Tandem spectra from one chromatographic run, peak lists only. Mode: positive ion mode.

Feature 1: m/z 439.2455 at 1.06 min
59.0625 3%
67.0576 3%
117.0730 4%
119.0860 100%
133.0623 12%
151.0781 3%
196.0438 3%
214.9553 8%
232.9699 6%
239.1534 2%
261.1100 39%
338.1993 7%
368.3036 12%
379.2127 12%
422.3594 6%
437.7402 8%
439.2472 79%

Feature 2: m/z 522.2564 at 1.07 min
59.0516 2%
105.0707 3%
147.1025 2%
205.1481 2%
260.9920 8%
337.0231 10%
393.0876 46%
449.1492 100%
466.1799 3%
505.2193 30%
512.8713 3%
513.3773 15%

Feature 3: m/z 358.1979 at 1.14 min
59.0645 7%
60.0704 4%
98.9748 12%
149.0237 6%
152.0604 13%
173.1301 12%
247.0479 3%
251.0480 8%
256.9621 40%
274.9772 32%
323.2543 25%
341.0927 100%
341.2206 3%
358.1940 16%

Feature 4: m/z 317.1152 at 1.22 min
56.0608 3%
81.0701 5%
98.1061 3%
98.9772 4%
105.0717 4%
109.1025 1%
120.0912 6%
125.1348 4%
196.9180 9%
246.2293 6%
256.9613 28%
256.9894 21%
264.2356 10%
274.9700 13%
282.2495 28%
300.2596 13%
300.2715 2%
317.1168 100%

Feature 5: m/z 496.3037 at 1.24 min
100.1139 92%
104.1062 12%
165.0878 20%
177.1179 15%
184.0802 81%
185.0730 49%
186.0846 16%
197.1888 21%
283.1710 19%
397.2080 46%
478.3200 100%
496.2980 62%

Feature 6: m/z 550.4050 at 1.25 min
57.0718 7%
89.0634 5%
115.1151 1%
119.0860 5%
119.0934 3%
133.0618 3%
143.1196 2%
173.1580 6%
203.1610 5%
249.1641 2%
270.7179 3%
399.1844 40%
477.2282 2%
533.2546 24%
541.8798 23%
541.9020 13%
550.4064 100%

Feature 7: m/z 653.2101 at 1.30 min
59.0644 10%
89.0618 4%
103.0744 1%
133.0844 4%
159.1393 9%
191.1220 4%
203.1667 5%
217.1876 4%
233.1746 7%
293.2082 5%
390.9714 5%
644.4648 13%
644.4807 3%
650.0561 2%
653.2120 100%

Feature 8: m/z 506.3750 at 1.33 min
250.1175 16%
488.3171 5%
497.8582 50%
506.3739 100%

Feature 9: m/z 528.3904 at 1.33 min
57.0751 3%
59.0495 1%
59.0605 4%
80.0627 3%
87.0456 5%
89.0612 1%
147.1099 7%
149.1324 1%
159.1314 2%
191.1279 3%
195.1427 3%
203.1637 2%
270.7018 4%
279.2308 7%
385.2715 18%
386.2752 7%
387.2777 32%
421.3214 8%
469.1648 3%
475.3817 15%
493.3870 27%
510.2900 27%
511.3746 2%
519.8812 30%
528.3865 100%

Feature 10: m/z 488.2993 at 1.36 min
69.0357 3%
99.0436 5%
119.0873 26%
133.0645 60%
135.0832 11%
141.0912 8%
177.1306 5%
231.0999 17%
233.1135 3%
249.1125 100%
281.1396 14%
291.1583 18%
309.1689 19%
337.1952 10%
408.3602 4%
415.2169 36%
425.2307 6%
471.2800 79%
471.3390 9%
488.2997 89%

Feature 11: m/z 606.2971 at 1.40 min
104.1083 5%
184.0734 30%
185.0684 2%
395.0999 2%
502.3219 7%
547.2194 29%
547.2393 4%
547.2603 4%
547.3561 8%
548.3381 38%
571.4335 12%
606.3054 100%

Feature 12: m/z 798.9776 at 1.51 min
59.0507 1%
89.0661 1%
104.1067 4%
147.1043 1%
159.1383 1%
173.1539 2%
177.1135 1%
191.1294 1%
459.2215 1%
459.2548 1%
460.2595 4%
483.2432 2%
502.3514 2%
509.7766 2%
518.3180 5%
518.3505 1%
519.3183 8%
520.3326 17%
539.3161 8%
539.8085 2%
542.3318 5%
543.3225 1%
558.3012 5%
559.3002 1%
790.0587 2%
790.5529 3%
796.4194 2%
798.9797 100%

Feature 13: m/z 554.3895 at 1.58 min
184.0729 44%
478.3289 4%
496.3380 100%
519.4012 4%
537.4075 4%
554.3947 13%

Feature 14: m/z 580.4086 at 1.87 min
104.1080 3%
184.0732 10%
504.3437 6%
522.3547 100%
580.4064 11%

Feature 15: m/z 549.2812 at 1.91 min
59.0637 11%
104.1095 2%
184.0742 8%
195.0349 3%
485.2546 5%
532.2590 7%
549.2836 100%

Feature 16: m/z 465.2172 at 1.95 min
115.0541 3%
119.0842 10%
131.0831 5%
143.0909 2%
145.1036 4%
193.0976 2%
197.0743 12%
209.1331 3%
220.1250 25%
223.1459 9%
225.0692 4%
235.1473 100%
237.1649 37%
259.0114 6%
281.1066 7%
299.1187 7%
313.1290 11%
331.1465 59%
345.2100 2%
465.2194 23%

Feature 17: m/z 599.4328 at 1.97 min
59.0621 3%
319.1947 100%
337.2079 19%
599.4370 66%

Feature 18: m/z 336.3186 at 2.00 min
89.0608 24%
133.0857 11%
151.0967 100%
169.1605 4%
301.2897 6%
319.2859 56%
336.3181 47%

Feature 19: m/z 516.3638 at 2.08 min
59.0623 1%
104.1069 3%
113.0940 1%
124.9965 1%
184.0751 5%
277.2789 1%
327.2878 12%
413.2511 4%
436.3889 1%
457.2875 34%
492.3286 6%
516.3657 100%

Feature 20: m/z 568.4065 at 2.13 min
104.1073 2%
184.0731 10%
492.3487 6%
510.3538 100%
568.3998 12%

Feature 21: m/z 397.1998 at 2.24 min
71.0905 2%
101.0241 2%
105.0692 3%
111.0445 2%
119.0868 66%
129.0560 2%
133.0656 3%
133.0848 3%
135.0791 4%
149.0222 4%
150.0267 7%
175.0113 4%
197.1285 4%
198.1336 2%
199.1216 2%
203.0411 3%
231.0798 4%
263.1254 11%
277.0394 2%
295.1952 5%
296.2027 13%
314.2054 14%
315.1658 11%
352.3188 8%
356.1866 5%
356.2189 6%
380.2179 3%
397.2004 100%

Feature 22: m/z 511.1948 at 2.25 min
86.0977 1%
87.1014 1%
104.1072 5%
105.1127 2%
124.9990 1%
184.0737 28%
185.0757 3%
185.0914 1%
328.2909 1%
399.0809 1%
455.1373 29%
457.8077 1%
492.3299 1%
493.3493 11%
511.1982 100%

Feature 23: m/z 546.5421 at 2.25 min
104.1087 4%
146.9807 20%
184.0777 4%
195.0343 8%
341.3028 44%
341.7292 4%
487.2793 100%
529.2473 4%
529.2797 14%
529.3000 3%
529.3400 10%
544.5894 6%
544.6157 3%

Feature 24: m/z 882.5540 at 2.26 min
133.0870 3%
151.0968 2%
195.1230 33%
352.3236 4%
377.3282 55%
394.3516 100%
531.2751 2%
532.2773 8%
533.2819 8%
548.3124 2%
549.3064 3%
550.3046 4%

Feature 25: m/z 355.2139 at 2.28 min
295.1939 100%
313.2056 32%
331.2236 5%
355.2152 10%

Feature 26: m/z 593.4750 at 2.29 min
119.0871 3%
171.1013 2%
277.2106 2%
279.2278 3%
295.2000 3%
296.2022 2%
313.2025 3%
314.2130 3%
399.3049 37%
453.1751 2%
459.1137 3%
462.3719 2%
473.2402 5%
480.0392 2%
491.2531 4%
532.2729 4%
533.2629 3%
533.3093 5%
533.3410 2%
552.4362 15%
552.4618 3%
557.4579 4%
558.4634 11%
570.4500 2%
575.4576 10%
576.4545 6%
576.4794 4%
593.4720 100%

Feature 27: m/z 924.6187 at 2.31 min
195.1219 34%
377.3257 60%
394.3507 100%
531.2762 4%
924.6183 13%

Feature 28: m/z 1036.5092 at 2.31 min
119.0860 4%
307.1163 2%
397.2018 6%
411.1814 4%
531.2711 100%
548.2997 34%
1036.5017 28%

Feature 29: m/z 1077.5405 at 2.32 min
546.3532 9%
547.2664 12%
547.3562 11%
589.3272 100%

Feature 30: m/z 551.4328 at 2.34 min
119.0857 21%
120.0895 12%
121.0932 3%
133.0636 4%
134.0676 3%
238.1664 6%
264.1323 3%
265.1299 2%
295.1942 57%
309.1281 4%
313.2064 19%
331.2203 3%
399.2078 5%
400.2100 5%
413.1886 3%
414.1939 5%
533.2852 3%
533.4667 3%
534.2855 100%
551.4359 56%

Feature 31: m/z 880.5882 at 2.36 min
119.0860 4%
151.0966 4%
263.1308 2%
333.3006 4%
350.3284 9%
397.2020 6%
411.1830 3%
531.2725 100%
548.3000 41%
820.5727 2%
880.5954 13%

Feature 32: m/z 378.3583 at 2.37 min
89.0639 4%
151.0936 9%
196.1297 1%
256.9707 4%
279.0977 11%
279.2341 2%
318.2059 3%
343.1980 6%
343.2335 16%
361.2367 2%
378.3579 100%

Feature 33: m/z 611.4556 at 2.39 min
195.0380 5%
236.1743 4%
279.2176 3%
280.2343 9%
282.2377 5%
295.1925 56%
296.2264 5%
305.2469 5%
313.2040 29%
315.2560 3%
320.2674 3%
355.2118 5%
373.2376 11%
390.3381 4%
404.3617 11%
448.3506 4%
456.3846 6%
490.2304 6%
491.2277 6%
524.3798 4%
551.1559 4%
551.4282 68%
558.4454 8%
558.4784 29%
569.4405 7%
576.4709 85%
594.2444 9%
594.4783 100%

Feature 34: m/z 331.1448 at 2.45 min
91.0559 9%
92.0540 2%
116.9719 3%
119.0833 4%
147.0814 5%
149.0203 3%
149.0282 3%
150.0262 3%
205.1002 9%
206.0885 4%
206.1135 3%
212.9530 3%
219.1145 6%
220.1240 100%
222.1329 3%
223.1445 3%
225.0756 4%
234.1411 5%
235.1478 77%
236.1189 18%
237.1652 11%
251.1422 9%
273.0206 20%
281.1143 6%
296.2322 4%
313.1378 7%
314.1494 20%
331.1440 96%

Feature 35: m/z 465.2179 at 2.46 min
119.0843 5%
131.0864 6%
145.1004 3%
195.1142 2%
197.0719 7%
205.1030 4%
220.1246 27%
222.1386 4%
223.1479 13%
225.0656 4%
235.1493 78%
237.1609 10%
237.1735 3%
251.1472 3%
281.1113 8%
299.1096 2%
299.1201 2%
313.1377 5%
331.1453 100%
465.2144 22%

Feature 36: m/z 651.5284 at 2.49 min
59.0620 9%
184.0736 100%
185.0745 18%
195.0352 6%
649.3596 8%
651.5271 88%

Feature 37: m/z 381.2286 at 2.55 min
321.2102 100%
339.2215 25%
340.1875 3%
381.2308 13%

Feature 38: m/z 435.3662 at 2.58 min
59.0638 14%
89.0602 29%
117.0147 7%
133.0838 16%
133.0883 10%
177.1148 13%
195.0361 19%
239.1489 100%
279.2255 3%
314.9963 3%
375.0009 9%
375.2086 9%
375.2469 3%

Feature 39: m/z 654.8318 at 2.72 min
337.0234 8%
393.0851 8%
469.1164 4%
525.1788 24%
581.2406 78%
582.2460 8%
637.3020 100%
638.3096 23%

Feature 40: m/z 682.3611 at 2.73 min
393.0846 1%
525.1802 2%
581.2379 10%
637.3027 20%
680.1777 1%
682.3615 100%

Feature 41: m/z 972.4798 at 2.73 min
581.2413 14%
637.3040 100%
654.3300 25%
972.4787 19%

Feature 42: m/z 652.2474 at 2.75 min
184.0707 3%
361.1586 3%
579.2288 6%
635.2885 100%
637.2995 11%

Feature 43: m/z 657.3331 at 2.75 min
527.1836 3%
528.1907 5%
581.2418 5%
582.2453 4%
583.2473 11%
584.2505 28%
637.3049 10%
638.3050 9%
639.3106 8%
640.3129 100%
657.3327 25%

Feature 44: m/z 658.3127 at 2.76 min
527.1861 2%
528.1903 5%
529.1920 4%
581.2392 4%
582.2545 4%
583.2438 4%
584.2474 13%
585.2531 26%
637.3027 4%
638.3055 9%
639.3092 7%
640.3109 13%
641.3163 100%

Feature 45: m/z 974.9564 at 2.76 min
525.1798 4%
581.2399 17%
582.2402 6%
583.2381 4%
583.2709 2%
584.2500 2%
637.3043 100%
638.3075 30%
639.3101 25%
640.3171 13%
641.3177 5%
654.3292 21%
655.3264 5%
656.3210 3%
656.3427 4%
659.2853 63%
660.2954 2%
966.4254 2%
974.9617 67%

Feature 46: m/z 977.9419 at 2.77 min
637.3051 3%
659.2870 100%
659.7817 2%
660.2912 31%
696.3505 4%
977.9372 70%

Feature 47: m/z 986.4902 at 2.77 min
525.1685 4%
581.2475 17%
637.3041 96%
638.3025 4%
638.3159 3%
639.3290 2%
654.3323 22%
659.2798 7%
660.3021 3%
675.2487 5%
675.2955 2%
677.2482 3%
682.3572 100%
683.3802 4%

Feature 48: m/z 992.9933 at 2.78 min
59.0618 2%
525.1782 4%
581.2344 8%
581.2614 3%
637.2998 100%
638.3091 4%
654.3259 18%
654.3574 4%
659.2713 2%
659.2912 4%
661.3009 5%
682.3704 3%
695.3533 79%

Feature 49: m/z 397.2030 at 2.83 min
107.0860 2%
119.0858 68%
133.0647 6%
133.0990 2%
135.0812 4%
149.0231 9%
150.0267 5%
199.1105 2%
207.0998 3%
256.9637 4%
263.1268 13%
277.0302 2%
379.2979 2%
380.2128 6%
397.2011 100%

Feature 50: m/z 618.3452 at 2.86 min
70.0665 2%
88.0764 15%
119.0853 14%
263.1317 6%
307.1175 3%
338.2394 2%
397.2019 8%
397.2169 2%
411.1831 7%
531.2723 84%
618.3397 100%

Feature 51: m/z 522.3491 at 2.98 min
86.1004 1%
104.1068 2%
184.0761 12%
195.0326 2%
223.1444 1%
392.3661 1%
393.3032 1%
403.3531 1%
451.3932 2%
469.4009 11%
487.4251 2%
504.3346 1%
504.3431 1%
504.3557 6%
505.4286 11%
522.3547 100%

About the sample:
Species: Homo sapiens
Treatment: aromatase inhibitor therapy
Method: positive mode
Clinical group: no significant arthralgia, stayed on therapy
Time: 3 months
Material: serum
Title: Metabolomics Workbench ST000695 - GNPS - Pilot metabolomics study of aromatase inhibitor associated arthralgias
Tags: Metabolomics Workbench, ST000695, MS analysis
